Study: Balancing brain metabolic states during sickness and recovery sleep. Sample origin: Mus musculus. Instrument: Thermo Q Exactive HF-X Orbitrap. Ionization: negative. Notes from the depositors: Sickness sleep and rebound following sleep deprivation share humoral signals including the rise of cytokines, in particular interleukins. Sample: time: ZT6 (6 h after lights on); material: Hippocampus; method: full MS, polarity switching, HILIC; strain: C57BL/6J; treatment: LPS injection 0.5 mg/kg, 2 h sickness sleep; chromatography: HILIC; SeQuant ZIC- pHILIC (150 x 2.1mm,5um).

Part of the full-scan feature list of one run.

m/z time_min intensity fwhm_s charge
106.9645 10.89 3.7e6 13 -
205.9385 10.89 1.4e6 10 -
107.9633 10.89 6.0e5 20 -
230.9647 10.89 5.4e5 16 -
155.9382 10.89 4.0e5 9 -
88.0484 10.89 3.6e5 8 -
878.8136 10.91 3.8e6 37 -
350.9303 10.91 2.7e6 13 -
966.7956 10.91 2.4e6 23 -
86.9685 10.91 2.1e6 17 -
156.9509 10.91 1.9e6 14 -
138.9354 10.91 1.7e6 18 -
350.9369 10.91 1.4e6 16 -
94.9980 10.91 8.3e5 4 -
107.4649 10.91 5.9e5 18 -
156.9816 10.91 5.8e5 22 -
412.8336 10.91 4.4e5 10 -
86.9893 10.91 4.4e5 10 -
156.9498 10.93 4.1e6 12 -
174.9777 10.93 2.7e6 6 -
174.9666 10.93 2.1e6 9 -
174.9976 10.93 1.7e6 23 -
175.9623 10.93 1.1e6 20 -
249.8846 10.93 9.4e5 20 -
248.8867 10.93 6.4e5 22 -
174.9990 10.95 2.1e6 13 -
350.9715 10.95 1.8e6 11 -
216.9340 10.95 1.2e6 32 -
215.9372 10.95 1.2e6 23 -
550.8423 10.95 1.0e6 14 -
305.0686 10.95 8.6e5 7 -
157.5200 10.95 3.5e5 16 -
186.9354 10.96 4.7e6 16 -
174.9635 10.96 4.1e6 13 -
174.9153 10.96 1.6e6 6 -
156.9357 10.96 8.3e5 13 -
611.1446 10.96 7.0e5 9 -
351.0403 10.96 4.3e5 9 -
156.9624 10.98 2.8e6 10 -
165.0406 10.98 1.3e6 21 -
448.8969 10.98 4.9e5 9 -
116.9641 10.98 4.9e5 7 -
121.0293 11.02 4.5e6 47 -
174.9699 11.02 2.4e6 17 -
174.2845 11.02 1.3e6 10 -
175.6323 11.02 1.3e6 10 -
133.0141 11.02 5.0e5 36 -
113.0243 11.02 4.5e5 19 -
126.0307 11.02 3.6e5 31 -
261.0726 11.02 3.5e5 7 -
157.1232 11.04 4.8e6 47 -
879.3150 11.04 5.1e5 23 -
98.0246 11.04 4.3e5 75 -
174.9448 11.06 1.5e6 21 -
234.9356 11.06 7.6e5 12 -
88.9879 11.08 1.5e6 10 -
967.7977 11.08 4.9e5 16 -
182.9640 11.09 7.7e5 297 -
196.9148 11.09 5.1e5 17 -
174.9634 11.11 2.8e6 8 -
173.0092 11.11 2.4e6 8 -
129.0192 11.11 1.2e6 9 -
101.0606 11.13 4.4e6 6 -
87.0450 11.13 3.6e6 4 -
84.0090 11.13 1.8e6 33 -
314.9346 11.13 4.5e5 7 -
76.9700 11.13 3.9e5 22 -
140.9663 11.13 3.2e5 6 -
174.9755 11.15 4.8e6 12 -
129.0919 11.15 2.8e6 55 1
342.9388 11.15 5.1e5 9 -
143.1075 11.17 3.9e6 33 -
448.8879 11.21 2.8e6 12 -
68.2318 11.21 4.3e5 15 -
403.8318 11.21 4.2e5 16 -
68.2324 11.21 3.4e5 12 -
98.9558 11.23 8.9e5 9 -
196.9233 11.23 6.2e5 7 -
135.0450 11.23 4.0e5 32 -
93.0012 11.24 1.2e6 84 -
96.9695 11.26 4.6e6 16 -
450.9813 11.26 3.9e5 8 -
275.0172 11.28 6.8e5 7 -
237.1243 11.28 4.4e5 93 -
526.8929 11.28 3.8e5 12 -
184.9611 11.28 3.2e5 15 -
219.1752 11.30 4.3e6 66 -
442.0168 11.32 1.1e6 9 -
86.9812 11.32 4.8e5 18 -
192.0229 11.36 2.8e6 3 -
234.9357 11.36 7.1e5 16 -
138.0195 11.37 3.5e6 40 -
73.0294 11.37 2.8e6 6 -
87.0085 11.37 5.6e5 10 -
216.9251 11.37 5.1e5 30 -
111.0086 11.39 3.6e6 6 1
191.0139 11.39 5.2e5 7 -
528.8639 11.39 4.3e5 67 -
147.0298 11.41 4.4e5 16 -
173.0092 11.43 3.5e5 10 -
